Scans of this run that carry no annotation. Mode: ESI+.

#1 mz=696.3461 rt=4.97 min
"155.070","100" / "649.306","46" / "217.107","33" / "173.081","27" / "650.309","20" / "111.044","13" / "156.074","12" / "605.280","5" / "218.110","5" / "389.180","5" / "651.312","5" / "83.050","5" / "129.055","4" / "433.206","4" / "127.075","4" / "199.096","3" / "174.084","3" / "261.133","3"

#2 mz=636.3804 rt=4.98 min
"103.076","100" / "147.101","28" / "147.047","12" / "191.073","6" / "251.113","5" / "207.086","5" / "104.079","5" / "89.060","4" / "95.016","4" / "159.101","4" / "115.076","4" / "235.099","3" / "87.044","3" / "181.071","3" / "117.091","3" / "165.058","3" / "263.113","3" / "167.055","3"

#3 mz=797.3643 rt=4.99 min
"155.070","100" / "259.107","46" / "217.107","25" / "173.081","23" / "797.369","22" / "111.044","19" / "193.097","15" / "303.133","14" / "149.071","12" / "365.170","12" / "231.113","11" / "433.206","10" / "475.207","9" / "156.074","8" / "129.055","7" / "260.111","7" / "241.097","7" / "261.133","6"

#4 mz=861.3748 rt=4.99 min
"155.070","100" / "219.076","44" / "217.107","40" / "149.071","40" / "259.107","34" / "365.170","31" / "173.081","31" / "193.097","30" / "111.044","23" / "433.206","18" / "323.113","10" / "175.087","10" / "213.102","9" / "156.074","9" / "107.071","8" / "581.271","8" / "261.133","8" / "861.366","8"

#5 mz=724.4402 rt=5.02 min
"103.076","100" / "155.070","37" / "147.101","30" / "217.107","13" / "147.047","11" / "173.081","10" / "101.060","9" / "89.060","8" / "123.092","8" / "111.044","8" / "707.312","7" / "149.071","7" / "191.073","6" / "344.130","5" / "207.087","5" / "104.079","5" / "156.073","5" / "115.075","5"

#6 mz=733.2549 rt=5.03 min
"733.257","100" / "251.080","80" / "361.117","51" / "273.064","37" / "155.070","22" / "163.028","13" / "103.076","12" / "291.075","11" / "362.121","9" / "252.083","7" / "217.107","7" / "173.083","7" / "114.092","7" / "471.153","7" / "255.054","6" / "317.090","6" / "705.266","6" / "111.044","5"

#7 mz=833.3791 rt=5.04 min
"155.070","100" / "833.377","68" / "111.044","43" / "173.081","43" / "217.107","35" / "129.055","18" / "229.107","14" / "433.206","12" / "83.050","11" / "156.074","10" / "389.180","8" / "101.060","7" / "147.065","5" / "123.081","5" / "175.075","5" / "127.075","5" / "649.306","4" / "218.110","4"

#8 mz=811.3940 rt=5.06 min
"155.070","100" / "101.060","54" / "217.107","35" / "433.206","25" / "173.081","24" / "111.044","14" / "317.159","10" / "156.074","10" / "649.306","8" / "261.133","8" / "434.210","7" / "129.055","6" / "389.180","5" / "83.050","5" / "149.071","5" / "218.110","5" / "103.076","4" / "199.096","4"

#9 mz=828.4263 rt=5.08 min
"155.070","100" / "101.060","51" / "217.107","38" / "433.206","29" / "173.081","25" / "111.044","17" / "317.159","11" / "649.306","11" / "156.073","9" / "261.133","8" / "434.210","7" / "129.055","6" / "158.118","6" / "83.050","5" / "389.180","5" / "650.310","5" / "533.259","5" / "218.110","5"

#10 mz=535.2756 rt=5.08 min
"129.091","100" / "155.070","74" / "217.107","58" / "173.081","51" / "111.044","20" / "433.207","14" / "345.190","10" / "130.094","8" / "218.110","8" / "129.055","8" / "103.076","7" / "85.065","7" / "89.060","7" / "191.128","6" / "156.074","6" / "149.071","6" / "99.045","6" / "114.092","5"

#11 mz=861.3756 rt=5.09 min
"155.070","100" / "219.076","43" / "149.071","34" / "217.107","32" / "365.170","32" / "193.097","30" / "259.107","27" / "173.081","26" / "111.044","21" / "433.206","13" / "861.374","12" / "241.097","9" / "303.133","8" / "581.270","8" / "156.074","8" / "175.087","8" / "366.174","7" / "107.070","7"

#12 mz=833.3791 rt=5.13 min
"155.070","100" / "833.377","66" / "173.081","42" / "111.044","39" / "217.107","37" / "129.055","17" / "229.107","12" / "433.207","12" / "83.050","10" / "389.180","9" / "156.074","8" / "219.080","7" / "149.073","6" / "817.351","5" / "101.060","5" / "218.114","5" / "175.077","5" / "261.134","5"

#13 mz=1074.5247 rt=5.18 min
"155.070","100" / "217.107","34" / "173.081","31" / "433.206","23" / "111.044","14" / "649.304","13" / "156.076","10" / "261.133","9" / "389.181","9" / "158.117","8" / "434.211","7" / "218.110","6" / "129.055","6" / "83.050","5" / "650.312","5" / "865.411","5" / "114.092","4" / "477.241","4"

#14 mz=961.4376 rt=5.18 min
"155.070","100" / "217.107","59" / "219.076","53" / "173.081","34" / "187.096","31" / "111.044","24" / "433.207","19" / "281.113","14" / "261.133","13" / "129.056","12" / "259.108","11" / "107.071","9" / "325.139","9" / "156.074","8" / "233.128","8" / "249.134","8" / "945.453","8" / "83.050","7"

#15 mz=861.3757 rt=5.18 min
"155.070","100" / "219.076","45" / "149.071","39" / "217.107","37" / "259.107","34" / "193.097","32" / "365.170","28" / "173.081","28" / "111.044","25" / "433.206","17" / "861.374","11" / "175.087","9" / "241.097","8" / "231.112","8" / "156.073","8" / "107.070","8" / "581.270","8" / "213.102","8"

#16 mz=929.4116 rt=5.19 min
"155.070","100" / "219.076","41" / "217.107","38" / "173.081","30" / "111.044","19" / "433.206","18" / "156.074","9" / "649.305","8" / "261.133","8" / "389.180","7" / "83.050","7" / "281.113","6" / "435.174","5" / "325.139","5" / "220.079","5" / "263.102","5" / "129.055","4" / "929.412","4"

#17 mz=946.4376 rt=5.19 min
"155.070","100" / "219.076","44" / "217.107","42" / "173.081","31" / "433.206","22" / "111.044","16" / "649.306","11" / "929.411","11" / "261.133","9" / "156.073","8" / "281.113","8" / "389.180","8" / "930.414","6" / "435.174","6" / "220.079","5" / "325.139","5" / "434.210","5" / "83.050","5"

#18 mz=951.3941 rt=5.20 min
"951.393","100" / "907.405","2" / "155.070","2" / "908.401","1" / "158.117","1" / "114.092","1" / "473.198","1" / "759.345","1" / "217.106","1" / "111.044","1" / "173.083","1" / "777.357","1" / "543.241","1" / "219.076","1"

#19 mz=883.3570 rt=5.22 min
"883.357","100" / "155.070","16" / "217.107","6" / "173.081","6" / "709.314","3" / "219.076","3" / "111.044","3" / "735.292","3" / "433.204","3" / "389.180","2" / "717.282","2" / "261.132","1" / "129.054","1" / "561.253","1" / "156.074","1" / "839.360","1" / "83.050","1" / "475.203","1"

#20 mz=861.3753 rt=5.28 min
"155.070","100" / "219.076","44" / "217.107","44" / "149.071","39" / "259.107","38" / "173.081","32" / "193.097","31" / "365.170","31" / "111.044","22" / "433.206","21" / "323.113","13" / "261.133","10" / "175.086","10" / "861.376","10" / "213.102","9" / "581.270","9" / "156.073","9" / "175.050","8"

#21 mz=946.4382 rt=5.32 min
"155.070","100" / "219.076","45" / "217.107","39" / "173.081","29" / "433.206","21" / "111.044","17" / "649.306","10" / "261.133","8" / "156.073","8" / "281.113","8" / "325.139","7" / "929.412","7" / "389.180","7" / "435.174","6" / "129.055","6" / "83.050","5" / "220.079","5" / "218.110","5"

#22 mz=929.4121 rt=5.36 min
"155.070","100" / "219.076","46" / "217.107","40" / "173.081","30" / "433.206","20" / "111.044","20" / "261.133","9" / "649.306","9" / "156.073","8" / "281.113","8" / "325.139","7" / "83.050","7" / "389.180","7" / "435.174","6" / "220.079","5" / "263.102","5" / "434.210","4" / "107.070","4"

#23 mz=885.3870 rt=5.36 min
"155.070","100" / "219.076","47" / "217.107","40" / "173.081","35" / "111.044","16" / "433.206","16" / "389.180","14" / "261.133","10" / "325.139","9" / "156.073","8" / "885.383","8" / "281.113","7" / "435.174","7" / "605.279","7" / "83.050","6" / "129.055","6" / "149.071","5" / "263.102","5"

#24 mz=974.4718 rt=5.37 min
"155.070","100" / "219.076","47" / "217.107","45" / "173.081","30" / "433.206","28" / "111.044","16" / "649.306","15" / "929.412","13" / "261.133","12" / "281.113","10" / "435.175","9" / "156.074","8" / "389.181","8" / "325.139","8" / "930.414","7" / "129.055","6" / "434.209","6" / "107.071","5"

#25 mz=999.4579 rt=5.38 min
"155.070","100" / "173.081","49" / "217.107","40" / "111.044","36" / "259.108","26" / "401.181","18" / "129.055","16" / "185.081","15" / "433.207","13" / "833.378","13" / "149.071","11" / "83.050","9" / "229.107","9" / "193.097","9" / "999.451","9" / "156.076","8" / "389.181","8" / "231.113","7"

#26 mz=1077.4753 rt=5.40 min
"155.070","100" / "217.107","36" / "219.076","34" / "259.107","33" / "149.071","30" / "173.081","27" / "193.097","26" / "365.170","22" / "111.044","20" / "433.206","14" / "213.102","9" / "156.073","8" / "175.087","8" / "261.133","8" / "581.270","7" / "175.050","7" / "323.113","7" / "1077.475","7"

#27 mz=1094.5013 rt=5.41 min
"155.070","100" / "217.107","40" / "259.107","34" / "219.076","34" / "149.071","31" / "173.081","30" / "193.097","28" / "365.170","24" / "111.044","21" / "1078.478","18" / "1077.477","17" / "433.206","15" / "261.133","8" / "581.271","8" / "156.074","8" / "213.102","8" / "175.087","8" / "323.113","7"

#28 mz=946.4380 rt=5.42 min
"155.070","100" / "219.076","46" / "217.107","43" / "173.081","30" / "433.206","25" / "111.044","18" / "649.306","13" / "261.133","11" / "281.113","10" / "929.411","9" / "156.074","9" / "325.139","8" / "389.180","8" / "435.174","7" / "220.079","6" / "434.210","5" / "83.050","5" / "218.110","5"

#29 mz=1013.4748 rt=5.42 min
"155.070","100" / "259.107","45" / "173.081","22" / "217.107","22" / "111.044","21" / "361.117","21" / "251.080","16" / "193.097","16" / "303.133","15" / "231.113","13" / "1013.469","10" / "149.071","9" / "433.206","8" / "365.170","8" / "241.097","8" / "156.073","8" / "213.102","7" / "260.110","7"

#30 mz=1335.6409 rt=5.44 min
"155.070","100" / "259.107","29" / "217.107","28" / "173.081","26" / "111.044","17" / "193.097","15" / "365.170","14" / "433.206","14" / "149.071","9" / "649.306","8" / "83.050","8" / "261.133","8" / "156.074","8" / "303.134","7" / "213.102","7" / "389.180","7" / "129.055","6" / "581.268","6"

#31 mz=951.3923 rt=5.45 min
"155.070","100" / "951.392","96" / "217.107","27" / "173.081","25" / "251.080","17" / "865.405","13" / "111.044","13" / "433.207","9" / "866.407","8" / "389.180","6" / "361.117","6" / "273.064","6" / "88.076","6" / "261.133","5" / "83.050","5" / "156.074","5" / "129.055","5" / "114.092","4"

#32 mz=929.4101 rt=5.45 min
"155.070","100" / "219.076","44" / "217.107","41" / "173.081","29" / "433.206","24" / "111.044","19" / "649.306","11" / "261.133","9" / "281.113","9" / "156.074","8" / "325.139","8" / "83.050","7" / "929.413","7" / "389.180","7" / "435.174","6" / "434.210","5" / "129.055","5" / "220.079","5"

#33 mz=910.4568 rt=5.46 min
"155.070","100" / "217.107","27" / "173.081","24" / "865.405","23" / "111.044","14" / "433.207","10" / "156.074","9" / "389.180","8" / "83.050","5" / "261.133","5" / "910.448","4" / "866.409","4" / "129.055","4" / "127.075","3" / "821.379","3" / "218.110","3" / "199.096","3" / "174.084","2"

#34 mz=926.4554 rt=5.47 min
"155.070","100" / "217.107","26" / "173.081","26" / "111.044","14" / "909.431","13" / "865.405","10" / "156.074","9" / "433.206","9" / "866.408","8" / "910.435","7" / "389.180","6" / "83.050","6" / "261.133","5" / "129.055","5" / "127.075","4" / "218.110","3" / "199.096","3" / "821.381","3"

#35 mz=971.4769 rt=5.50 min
"155.070","100" / "217.107","30" / "173.081","29" / "111.044","14" / "433.206","12" / "156.074","10" / "954.462","7" / "953.457","7" / "261.133","6" / "129.055","5" / "389.180","5" / "83.050","5" / "218.110","4" / "649.305","4" / "955.464","4" / "127.075","3" / "89.060","3" / "113.060","3"

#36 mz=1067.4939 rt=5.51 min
"155.070","100" / "173.081","45" / "217.107","32" / "111.044","30" / "401.180","22" / "129.055","15" / "200.237","14" / "433.206","13" / "83.050","10" / "185.081","9" / "229.107","9" / "156.074","7" / "389.180","7" / "201.240","7" / "101.060","6" / "649.306","6" / "617.280","6" / "261.133","5"

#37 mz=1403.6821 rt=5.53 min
"155.070","100" / "217.107","29" / "173.081","26" / "111.044","14" / "433.206","13" / "261.133","8" / "649.306","7" / "83.050","7" / "156.073","7" / "389.180","6" / "129.055","6" / "865.405","4" / "127.075","4" / "477.233","3" / "199.096","3" / "434.210","2" / "218.110","2" / "101.060","2"

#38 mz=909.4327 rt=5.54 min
"155.070","100" / "217.107","27" / "173.081","27" / "111.044","15" / "433.206","9" / "156.074","8" / "261.133","7" / "389.180","7" / "909.431","7" / "865.405","7" / "83.050","6" / "127.075","5" / "129.055","4" / "218.110","3" / "199.096","3" / "477.232","3" / "866.408","2" / "113.060","2"

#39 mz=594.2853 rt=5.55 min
"155.070","100" / "217.107","42" / "173.081","39" / "111.044","24" / "101.060","14" / "433.206","14" / "156.074","10" / "129.055","9" / "261.133","9" / "208.102","9" / "83.050","9" / "389.180","6" / "218.110","5" / "127.075","5" / "199.096","4" / "533.258","4" / "434.210","4" / "174.084","3"

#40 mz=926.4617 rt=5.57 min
"155.070","100" / "173.081","30" / "217.107","30" / "111.044","15" / "433.206","11" / "909.432","10" / "389.180","8" / "261.133","7" / "156.073","7" / "83.050","6" / "129.055","6" / "910.434","5" / "127.075","4" / "865.405","4" / "649.306","4" / "199.096","3" / "477.233","3" / "218.110","2"

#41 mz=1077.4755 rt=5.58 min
"155.070","100" / "219.076","34" / "217.107","33" / "259.107","33" / "149.071","30" / "173.081","27" / "365.170","26" / "193.097","25" / "111.044","20" / "433.206","14" / "581.270","9" / "303.133","8" / "156.073","8" / "241.097","8" / "175.087","8" / "231.113","7" / "1077.475","7" / "261.133","7"

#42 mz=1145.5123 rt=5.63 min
"155.070","100" / "219.076","34" / "217.107","30" / "173.081","26" / "111.044","18" / "433.206","13" / "156.074","8" / "83.050","7" / "261.133","6" / "129.055","6" / "389.180","6" / "649.306","6" / "127.075","4" / "281.113","4" / "435.175","4" / "263.102","4" / "325.139","4" / "220.080","4"

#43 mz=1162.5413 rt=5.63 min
"155.070","100" / "217.107","35" / "219.076","35" / "173.081","29" / "111.044","16" / "433.206","16" / "649.306","8" / "156.074","8" / "261.133","7" / "83.050","6" / "389.180","6" / "129.055","5" / "435.175","5" / "281.113","5" / "325.139","4" / "1145.512","4" / "220.079","4" / "127.075","4"

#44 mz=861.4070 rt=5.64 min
"861.408","100" / "270.315","14" / "155.070","13" / "217.107","4" / "173.081","4" / "111.044","3" / "149.071","2" / "271.319","2" / "219.076","2" / "156.076","2" / "433.207","2" / "123.092","1" / "83.050","1" / "158.120","1" / "129.055","1" / "259.107","1" / "365.172","1" / "193.098","1"

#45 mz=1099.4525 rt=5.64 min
"1099.457","100" / "155.070","12" / "173.081","5" / "219.076","5" / "217.107","4" / "925.407","2" / "111.046","2" / "433.213","2" / "777.363","2" / "759.356","2" / "951.416","1" / "933.401","1" / "389.188","1" / "952.425","1" / "129.056","1" / "261.137","1" / "83.050","1" / "926.427","1"

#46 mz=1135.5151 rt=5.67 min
"1135.513","100" / "270.315","2" / "155.070","2" / "689.300","1" / "615.259","1" / "685.305","1" / "831.365","1" / "759.336","1" / "473.198","1" / "901.405","1" / "975.436","1" / "543.242","1" / "905.401","1" / "399.168","1" / "271.322","1" / "1047.485","1" / "690.316","1"

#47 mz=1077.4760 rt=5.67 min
"155.070","100" / "219.076","37" / "259.107","37" / "217.107","36" / "149.071","33" / "173.081","29" / "193.097","26" / "365.170","23" / "111.044","21" / "433.206","16" / "323.113","9" / "213.102","8" / "175.087","8" / "156.074","8" / "261.133","8" / "231.113","7" / "83.050","7" / "581.271","7"

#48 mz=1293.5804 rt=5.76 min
"155.070","100" / "259.108","34" / "217.107","33" / "219.076","31" / "173.081","28" / "149.071","27" / "193.097","24" / "365.170","20" / "111.044","20" / "433.206","13" / "581.271","9" / "213.102","8" / "175.087","8" / "156.074","8" / "303.133","7" / "261.133","7" / "129.055","7" / "83.050","7"

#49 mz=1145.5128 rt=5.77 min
"155.070","100" / "219.076","36" / "217.107","32" / "173.081","27" / "111.044","17" / "433.206","13" / "156.073","8" / "83.050","7" / "261.133","7" / "325.139","6" / "649.305","6" / "389.180","5" / "129.055","5" / "281.112","4" / "127.075","4" / "435.174","4" / "220.079","4" / "199.096","3"

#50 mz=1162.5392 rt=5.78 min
"155.070","100" / "219.076","37" / "217.107","33" / "173.081","28" / "111.044","17" / "433.206","14" / "156.073","8" / "261.133","7" / "649.305","7" / "83.050","6" / "325.139","6" / "281.112","6" / "389.180","5" / "129.055","5" / "435.174","4" / "220.079","4" / "127.075","4" / "199.096","4"

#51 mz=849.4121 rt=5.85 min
"155.070","100" / "173.081","44" / "217.107","31" / "111.044","23" / "389.180","11" / "129.055","10" / "433.207","8" / "156.074","8" / "83.050","8" / "849.410","7" / "89.060","5" / "101.060","5" / "261.133","5" / "127.075","4" / "174.084","4" / "227.128","4" / "345.154","3" / "218.110","3"

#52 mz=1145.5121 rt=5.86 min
"155.070","100" / "219.076","37" / "217.107","34" / "173.081","26" / "111.044","16" / "433.206","15" / "156.074","9" / "649.306","8" / "325.139","7" / "261.133","7" / "389.180","7" / "83.050","6" / "435.174","5" / "129.055","5" / "281.113","5" / "127.075","4" / "263.102","4" / "218.110","4"

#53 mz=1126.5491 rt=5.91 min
"155.070","100" / "173.081","24" / "217.107","24" / "111.044","13" / "156.073","10" / "433.206","7" / "1081.504","7" / "389.180","6" / "83.050","6" / "129.055","5" / "261.133","5" / "127.075","4" / "199.096","3" / "649.305","3" / "218.110","3" / "174.084","2" / "1126.542","2" / "1082.506","2"

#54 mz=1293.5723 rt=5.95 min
"155.070","100" / "217.107","33" / "259.107","32" / "219.076","31" / "173.081","27" / "149.071","25" / "193.097","21" / "365.170","20" / "111.044","20" / "433.206","12" / "303.133","8" / "156.073","8" / "231.112","7" / "261.133","7" / "129.055","7" / "83.050","7" / "241.097","7" / "581.270","6"

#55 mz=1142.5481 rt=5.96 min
"155.070","100" / "217.107","29" / "173.081","28" / "111.044","15" / "433.206","10" / "389.180","7" / "261.133","7" / "156.073","7" / "83.050","6" / "129.055","6" / "649.305","5" / "1125.530","5" / "127.075","4" / "199.096","3" / "1126.535","3" / "605.280","3" / "1081.504","3" / "477.232","2"

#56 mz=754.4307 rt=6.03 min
"103.076","100" / "155.070","94" / "217.107","35" / "173.081","30" / "147.101","28" / "111.044","20" / "433.206","17" / "89.060","14" / "219.076","13" / "397.212","13" / "149.071","9" / "261.133","9" / "147.047","8" / "129.055","8" / "133.086","8" / "156.073","7" / "83.050","7" / "389.181","6"

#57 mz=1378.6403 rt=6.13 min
"155.070","100" / "219.076","33" / "217.107","31" / "173.081","26" / "111.044","15" / "433.206","13" / "649.306","7" / "261.133","7" / "389.180","7" / "156.073","7" / "325.139","6" / "83.050","6" / "129.055","5" / "435.175","5" / "281.113","5" / "127.075","4" / "865.405","4" / "199.096","3"

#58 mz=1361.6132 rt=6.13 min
"155.070","100" / "219.076","31" / "217.107","30" / "173.081","25" / "111.044","17" / "433.206","12" / "83.050","7" / "156.073","7" / "261.133","6" / "649.305","6" / "129.055","6" / "325.139","6" / "389.180","6" / "127.075","5" / "435.175","4" / "281.113","4" / "263.102","4" / "220.079","3"

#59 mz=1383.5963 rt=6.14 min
"1383.593","100" / "155.070","9" / "173.080","3" / "219.076","3" / "156.075","2" / "111.045","2" / "217.109","2" / "717.288","1" / "1339.591","1" / "473.202","1" / "689.298","1" / "887.379","1" / "475.208","1" / "455.190","1" / "220.079","1" / "543.245","1" / "157.077","1" / "218.111","1"

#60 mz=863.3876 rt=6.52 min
"155.070","100" / "217.107","27" / "173.081","26" / "111.044","16" / "156.074","11" / "433.206","8" / "103.076","7" / "129.055","6" / "83.050","6" / "389.180","6" / "149.071","4" / "127.075","4" / "261.133","4" / "219.076","4" / "218.110","3" / "199.096","3" / "113.060","3" / "101.060","2"

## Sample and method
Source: Homo sapiens
Acquired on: Q Exactive
Preparation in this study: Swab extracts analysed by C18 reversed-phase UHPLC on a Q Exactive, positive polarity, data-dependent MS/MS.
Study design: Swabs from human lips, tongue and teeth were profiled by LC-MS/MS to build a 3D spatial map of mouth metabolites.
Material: mouth swab
Method: C18 RP-UHPLC, Q Exactive, positive mode
Study: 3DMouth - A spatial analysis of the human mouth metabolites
